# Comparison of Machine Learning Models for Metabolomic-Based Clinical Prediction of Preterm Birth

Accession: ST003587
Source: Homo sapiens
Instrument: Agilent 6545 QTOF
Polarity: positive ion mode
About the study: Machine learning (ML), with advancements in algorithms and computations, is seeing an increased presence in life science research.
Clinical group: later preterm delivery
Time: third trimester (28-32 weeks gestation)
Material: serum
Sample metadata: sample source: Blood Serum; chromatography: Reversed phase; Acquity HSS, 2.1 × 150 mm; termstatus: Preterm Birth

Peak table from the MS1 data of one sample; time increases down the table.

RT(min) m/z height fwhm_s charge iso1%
2.18 156.063 8.9e2 5 - -
2.19 227.052 2.6e3 6 - -
2.19 210.112 2.0e3 8 1 14
2.20 168.063 3.5e3 6 - -
2.20 162.091 7.0e2 6 - -
2.21 191.079 1.3e3 6 - -
2.21 163.033 5.6e2 4 - -
2.21 91.504 4.8e2 22 - -
2.21 259.078 1.4e3 7 - -
2.21 101.059 1.1e3 5 - -
2.22 232.091 7.9e2 8 - -
2.22 210.073 7.2e2 6 - -
2.22 167.056 9.2e2 6 - -
2.23 215.052 4.7e2 8 - -
2.24 166.047 6.9e2 13 - -
2.25 212.000 1.1e3 5 - -
2.25 245.995 4.7e2 3 - -
2.25 247.048 3.1e3 5 1 8
2.25 136.028 1.5e3 4 - -
2.25 271.048 7.3e2 4 - -
2.25 196.027 5.7e2 5 - -
2.25 137.060 4.8e2 5 - -
2.26 98.518 2.5e3 6 - -
2.26 299.047 2.3e3 4 - -
2.26 277.065 2.1e3 4 - -
2.26 240.083 1.1e3 6 - -
2.26 201.007 5.4e2 6 - -
2.26 78.004 5.2e2 6 - -
2.27 179.029 5.7e2 7 - -
2.28 157.047 3.0e3 6 - -
2.28 204.123 1.5e3 6 - -
2.28 98.059 5.1e2 5 - -
2.28 275.109 1.5e3 7 - -
2.28 193.045 1.1e3 4 - -
2.29 104.008 7.4e2 93 - -
2.30 120.042 5.2e2 4 - -
2.31 168.045 7.0e2 6 - -
2.31 113.060 6.8e2 5 - -
2.32 180.063 7.3e2 8 - -
2.32 247.128 5.6e2 6 - -
2.33 158.082 5.7e2 5 - -
2.34 143.067 3.4e3 5 - -
2.36 177.948 5.9e2 38 - -
2.37 237.110 1.3e3 6 - -
2.37 142.938 7.0e2 27 - -
2.38 152.069 1.6e3 8 - -
2.38 164.920 7.8e2 32 - -
2.39 81.520 1.2e3 35 - -
2.39 90.008 6.7e2 71 - -
2.39 156.063 1.7e3 6 - -
2.39 149.020 1.2e3 6 - -
2.40 242.099 8.5e2 7 - -
2.40 155.068 7.4e2 6 - -
2.40 228.969 6.0e2 25 - -
2.42 127.039 5.9e2 5 - -
2.43 211.093 6.2e2 7 - -
2.43 239.138 5.3e2 8 - -
2.44 106.004 5.1e2 117 - -
2.44 305.085 5.6e2 9 - -
2.44 229.103 4.8e2 19 - -
2.45 111.091 1.8e3 4 - -
2.46 223.082 5.7e2 6 - -
2.47 275.109 1.7e3 7 - -
2.48 202.143 1.4e3 6 - -
2.48 141.052 6.6e2 5 - -
2.48 192.065 5.3e2 6 - -
2.49 203.023 7.2e2 5 - -
2.49 158.087 4.7e2 6 - -
2.49 163.034 2.7e3 5 - -
2.49 226.105 4.9e2 8 - -
2.50 209.092 2.8e3 6 1 13
2.50 216.122 6.8e2 5 - -
2.50 169.065 6.3e2 6 - -
2.51 215.052 1.9e3 10 - -
2.51 136.075 5.7e2 7 - -
2.51 282.119 6.3e2 7 - -
2.51 208.096 6.0e2 6 - -
2.53 260.148 9.5e2 10 - -
2.54 221.125 1.1e3 4 - -
2.55 239.088 5.2e2 7 - -
2.56 101.079 2.6e3 6 - -
2.56 225.123 1.9e3 8 - -
2.56 172.096 7.4e2 13 - -
2.56 105.070 7.0e2 7 - -
2.56 90.028 6.7e2 6 - -
2.57 149.059 2.7e3 6 - -
2.57 167.067 2.1e3 10 - -
2.57 77.038 1.4e3 6 - -
2.57 210.049 1.4e3 6 - -
2.57 265.154 7.8e2 4 - -
2.57 247.106 4.8e2 7 - -
2.57 107.049 3.2e3 6 1 8
2.57 188.068 2.2e3 5 1 13
2.57 243.083 1.0e3 17 - -
2.57 102.046 6.5e2 5 - -
2.57 250.038 6.0e2 5 - -
2.57 191.078 6.0e2 5 - -
2.57 283.164 5.4e2 19 - -
2.58 131.049 3.5e3 6 1 12
2.58 323.156 3.4e3 4 1 15
2.58 93.070 9.4e2 6 - -
2.58 118.065 5.5e2 6 - -
2.58 119.073 5.0e2 6 - -
2.59 91.054 1.6e3 6 - -
2.62 175.107 1.0e3 7 - -
2.62 328.138 9.9e2 15 - -
2.62 189.043 2.1e3 5 - -
2.63 179.067 9.6e2 5 - -
2.63 92.535 1.1e3 5 - -
2.63 118.046 8.6e2 5 - -
2.63 233.032 6.0e2 5 - -
2.64 113.059 8.9e2 5 - -
2.64 87.080 8.4e2 5 - -
2.64 222.127 5.4e2 6 - -
2.64 193.045 5.6e2 6 - -
2.65 229.068 2.2e3 10 1 14
2.67 184.028 5.7e2 7 - -
2.67 211.057 7.3e2 12 - -
2.68 159.065 7.6e2 5 - -
2.68 158.003 1.3e3 131 - -
2.68 191.067 1.1e3 6 - -
2.68 187.057 9.4e2 5 - -
2.69 99.044 4.9e2 5 - -
2.70 261.059 7.4e2 6 - -
2.70 173.080 2.3e3 7 - -
2.70 239.077 4.7e2 4 - -
2.71 204.123 2.0e3 5 - -
2.71 285.177 1.4e3 5 - -
2.71 114.091 1.4e3 7 - -
2.71 106.041 6.2e2 7 - -
2.73 90.091 2.2e3 8 - -
2.75 169.083 9.7e2 9 - -
2.76 180.102 7.0e2 5 - -
2.76 202.085 4.9e2 6 - -
2.76 270.144 4.9e2 5 - -
2.78 231.083 8.2e2 8 - -
2.78 186.074 7.4e2 5 - -
2.78 326.243 5.6e2 5 - -
2.78 187.094 9.5e2 6 - -
2.79 181.094 1.3e3 12 - -
2.80 125.059 1.6e3 4 - -
2.80 139.075 9.5e2 4 - -
2.80 245.033 4.8e2 5 - -
2.80 146.041 7.8e2 4 - -
2.80 97.065 7.0e2 5 - -
2.80 165.052 6.5e2 12 - -
2.80 240.122 4.9e2 12 - -
2.81 195.063 1.4e3 4 - -
2.81 261.120 1.4e3 9 - -
2.81 193.094 6.0e2 4 - -
2.81 319.098 5.5e2 5 - -
2.81 120.531 1.6e3 4 - -
2.81 224.127 1.3e3 6 - -
2.81 139.006 5.7e2 6 - -
2.81 100.017 5.4e2 4 - -
2.82 269.148 7.1e2 7 - -
2.82 166.048 5.0e2 6 - -
2.83 334.172 1.9e3 4 1 21
2.83 164.068 1.1e3 6 - -
2.83 194.117 5.7e2 18 - -
2.84 307.161 8.0e2 4 - -
2.84 219.112 5.7e2 5 - -
2.84 167.012 5.1e2 74 - -
2.84 185.042 1.6e3 4 - -
2.84 226.105 5.8e2 9 - -
2.84 155.117 4.8e2 3 - -
2.85 321.141 1.9e3 5 1 19
2.85 240.084 5.5e2 9 - -
2.85 216.123 1.4e3 4 - -
2.85 239.088 8.1e2 6 - -
2.86 320.157 1.9e3 4 - -
2.86 299.159 9.1e2 5 - -
2.87 147.053 3.0e3 6 - -
2.87 218.174 6.9e2 4 - -
2.88 212.090 5.7e2 3 - -
2.88 224.090 8.0e2 8 - -
2.88 281.115 7.9e2 5 - -
2.89 182.078 8.1e2 7 - -
2.89 171.062 3.2e3 4 - -
2.89 197.078 2.4e3 4 - -
2.89 123.091 9.1e2 17 - -
2.90 201.073 2.5e3 4 - -
2.90 207.087 2.1e3 5 - -
2.90 208.094 6.7e2 5 - -
2.91 215.088 1.5e3 5 - -
2.91 152.107 6.7e2 4 - -
2.91 228.085 6.2e2 3 - -
2.91 167.067 3.2e3 4 - -
2.91 170.078 8.3e2 8 - -
2.91 212.128 7.1e2 4 - -
2.93 302.146 1.1e3 3 - -
2.93 319.139 6.4e2 4 - -
2.93 199.057 4.9e2 3 - -
2.94 155.068 6.1e2 13 - -
2.94 130.065 4.7e2 10 - -
2.94 84.960 2.0e3 187 - -
2.94 259.075 6.6e2 4 - -
2.95 184.169 1.1e3 4 - -
2.95 222.079 5.9e2 5 - -
2.96 290.158 1.1e3 5 - -
2.96 122.096 5.3e2 27 - -
2.96 268.154 5.2e2 6 - -
2.96 296.065 5.9e2 4 - -
2.96 172.133 5.3e2 4 - -
2.97 219.053 1.9e3 4 - -
2.97 107.541 6.6e2 4 - -
2.97 87.028 6.3e2 4 - -
2.97 117.540 5.8e2 3 - -
2.98 379.710 1.4e3 4 2 47
2.98 233.076 7.3e2 4 - -
2.98 212.148 4.7e2 4 - -
2.99 255.083 1.1e3 9 - -
2.99 116.070 1.1e3 5 - -
2.99 156.102 7.9e2 5 - -
2.99 264.613 4.8e2 4 - -
3.00 220.116 1.8e3 4 - -
3.00 188.031 8.3e2 4 - -
3.00 181.047 2.6e3 4 - -
3.00 138.053 2.3e3 5 - -
3.00 273.093 7.2e2 6 - -
3.01 242.100 2.4e3 4 - -
3.01 228.120 1.6e3 4 - -
3.01 437.310 8.6e2 3 - -
3.02 180.063 1.4e3 10 - -
3.02 143.070 6.1e2 5 - -
3.02 231.083 2.3e3 4 - -
3.02 249.063 6.3e2 4 - -
3.02 138.091 4.9e2 6 - -
3.04 223.106 6.5e2 4 - -
3.04 249.159 1.7e3 6 - -
3.04 121.520 1.1e3 3 - -
3.04 207.024 9.9e2 4 - -
3.04 289.124 7.1e2 6 - -
3.04 101.007 6.5e2 4 - -
3.04 291.131 5.8e2 7 - -
3.05 203.088 8.7e2 5 - -
3.05 178.123 7.3e2 23 - -
3.05 218.138 6.4e2 4 - -
3.05 111.044 4.9e2 3 - -
3.06 231.120 2.2e3 3 - -
3.06 147.030 1.3e3 102 - -
3.06 211.143 7.7e2 5 - -
3.06 305.119 4.9e2 6 - -
3.06 232.154 1.7e3 5 - -
3.06 173.079 1.5e3 5 - -
3.07 110.059 5.1e2 4 - -
3.07 248.148 5.0e2 4 - -
3.08 170.081 1.4e3 4 - -
3.08 170.118 9.3e2 3 - -
3.08 238.106 8.3e2 3 - -
3.08 257.098 2.0e3 4 - -
3.08 257.149 1.2e3 4 - -
3.08 192.063 8.1e2 4 - -
3.08 95.086 5.4e2 3 - -
3.09 140.068 3.0e3 21 - -
3.09 268.115 2.9e3 4 - -
3.09 130.526 1.3e3 4 - -
3.09 293.146 6.4e2 3 - -
3.10 215.089 1.5e3 4 - -
3.10 151.039 1.2e3 4 - -
3.10 271.040 7.5e2 3 - -
3.10 233.069 5.3e2 3 - -
3.10 239.088 1.5e3 4 - -
3.10 176.073 1.4e3 4 - -
3.10 190.047 1.1e3 4 - -
3.10 279.130 9.4e2 6 - -
3.10 156.037 5.5e2 3 - -
3.10 163.034 5.1e2 12 - -
3.11 195.063 9.4e2 8 - -
3.11 110.011 8.5e2 5 - -
3.11 212.095 7.4e2 25 - -
3.11 276.143 6.9e2 4 - -
3.11 227.052 6.8e2 4 - -
3.11 279.169 6.7e2 3 - -
3.11 235.105 4.7e2 3 - -
3.11 201.073 2.1e3 6 - -
3.11 144.102 6.7e2 6 - -
3.11 189.074 5.0e2 7 - -
3.12 169.096 1.1e3 4 - -
3.12 184.094 7.4e2 8 - -
3.12 201.109 1.3e3 5 - -
3.13 280.163 6.7e2 3 - -
3.13 225.109 9.1e2 7 - -
3.15 165.052 5.7e2 6 - -
3.15 194.079 1.9e3 4 - -
3.15 107.541 1.5e3 4 - -
3.15 172.133 9.8e2 4 - -
3.15 251.055 9.7e2 3 - -
3.15 142.086 5.5e2 6 - -
3.15 200.128 4.7e2 2 - -
3.16 170.996 5.4e2 3 - -
3.17 319.162 2.0e3 15 - -
3.17 224.127 1.8e3 4 - -
3.17 236.044 5.6e2 4 - -
3.17 97.065 5.5e2 9 - -
3.17 87.028 1.2e3 4 - -
3.17 225.122 7.5e2 2 - -
3.17 124.075 5.5e2 4 - -
3.18 133.051 5.9e2 5 - -
3.18 205.044 5.5e2 4 - -
3.18 224.089 7.9e2 11 - -
3.18 198.075 5.5e2 4 - -
3.19 210.073 9.4e2 4 - -
3.19 300.133 8.8e2 4 - -
3.20 227.138 3.3e3 4 1 12
3.20 242.100 1.1e3 6 - -
3.20 156.102 5.4e2 4 - -
3.20 168.099 9.6e2 5 - -
3.20 149.057 9.1e2 3 - -
3.21 193.084 2.8e3 4 - -
3.21 247.114 7.9e2 6 - -
3.22 287.109 1.1e3 5 - -
3.22 183.099 5.9e2 5 - -
3.22 126.054 5.7e2 4 - -
3.22 227.052 6.3e2 4 - -
3.22 146.117 5.2e2 5 - -
3.23 231.083 1.8e3 5 - -
3.23 221.089 1.1e3 6 - -
3.25 111.043 6.5e2 5 - -
3.25 208.094 1.4e3 11 - -
3.25 165.052 1.2e3 4 - -
3.25 190.143 8.1e2 4 - -
3.25 269.148 6.3e2 4 - -
3.25 334.172 6.2e2 4 - -
3.25 181.047 4.7e2 6 - -
3.26 143.070 1.8e3 4 - -
3.26 214.143 1.1e3 4 - -
3.26 115.075 7.9e2 3 - -
3.27 229.104 2.6e3 13 1 13
3.27 201.073 2.2e3 6 - -
3.27 165.112 1.8e3 3 - -
3.27 249.064 1.0e3 3 - -
3.27 180.063 6.7e2 9 - -
3.27 96.521 4.7e2 3 - -
3.28 283.164 9.3e2 10 - -
3.28 105.525 8.7e2 4 - -
3.28 491.654 8.1e2 4 - -
3.28 335.156 6.1e2 4 - -
3.28 404.214 3.4e3 3 1 18
3.28 276.143 2.1e3 4 1 17
3.28 102.033 8.0e2 3 - -
3.28 113.060 6.9e2 4 - -
3.29 175.034 2.1e3 5 - -
3.29 273.130 1.0e3 9 - -
3.29 153.052 1.5e3 3 - -
3.29 189.075 1.2e3 4 - -
3.29 113.541 6.5e2 4 - -
3.29 339.187 4.7e2 4 - -
3.30 244.128 8.8e2 4 - -
3.30 131.036 6.6e2 3 - -
3.30 164.068 6.3e2 7 - -
3.30 256.115 6.3e2 4 - -
3.31 238.105 8.7e2 6 - -
3.31 222.111 5.0e2 14 - -
3.32 258.169 2.0e3 3 1 17
3.32 250.104 1.1e3 4 - -
3.33 225.073 2.3e3 9 - -
3.33 191.092 1.3e3 4 - -
3.33 61.007 1.2e3 69 - -
3.33 173.080 9.3e2 4 - -
3.33 111.080 7.6e2 11 - -
3.34 152.107 5.4e2 3 - -
3.34 195.073 1.5e3 3 - -
3.34 197.128 5.3e2 3 - -
3.35 199.058 2.9e3 8 - -
3.35 254.100 1.1e3 3 - -
3.35 155.069 4.9e2 5 - -
3.36 582.297 9.5e2 3 - -
3.36 378.198 8.9e2 3 - -
3.36 323.156 2.6e3 3 1 19
3.36 271.114 1.5e3 10 - -
3.36 228.124 1.4e3 4 - -
3.36 351.151 9.5e2 5 - -
3.36 277.115 8.5e2 5 - -
3.36 201.043 5.9e2 3 - -
3.36 273.093 5.8e2 6 - -
3.36 209.023 5.6e2 3 - -
3.37 145.086 3.0e3 3 - -
3.37 109.064 1.7e3 3 - -
3.37 182.079 1.7e3 4 - -
3.37 242.069 1.1e3 4 - -
3.37 255.083 1.0e3 9 - -
3.37 124.006 8.6e2 5 - -
3.37 337.172 7.3e2 4 - -
3.37 164.060 7.3e2 1 - -
3.37 275.083 6.5e2 4 - -
3.37 329.089 5.5e2 2 - -
3.37 357.088 5.0e2 2 - -
3.37 363.131 2.3e3 3 - -
3.37 167.996 2.3e3 4 - -
3.37 167.067 1.6e3 3 - -
3.37 173.065 1.5e3 2 2 20
3.37 57.069 1.1e3 3 - -
3.37 124.041 1.0e3 4 - -
3.37 205.044 8.9e2 3 - -
3.37 391.129 7.8e2 3 - -
3.37 289.124 7.2e2 4 - -
3.37 124.990 6.4e2 3 - -
3.37 237.109 5.7e2 4 - -
3.37 385.113 5.0e2 2 - -
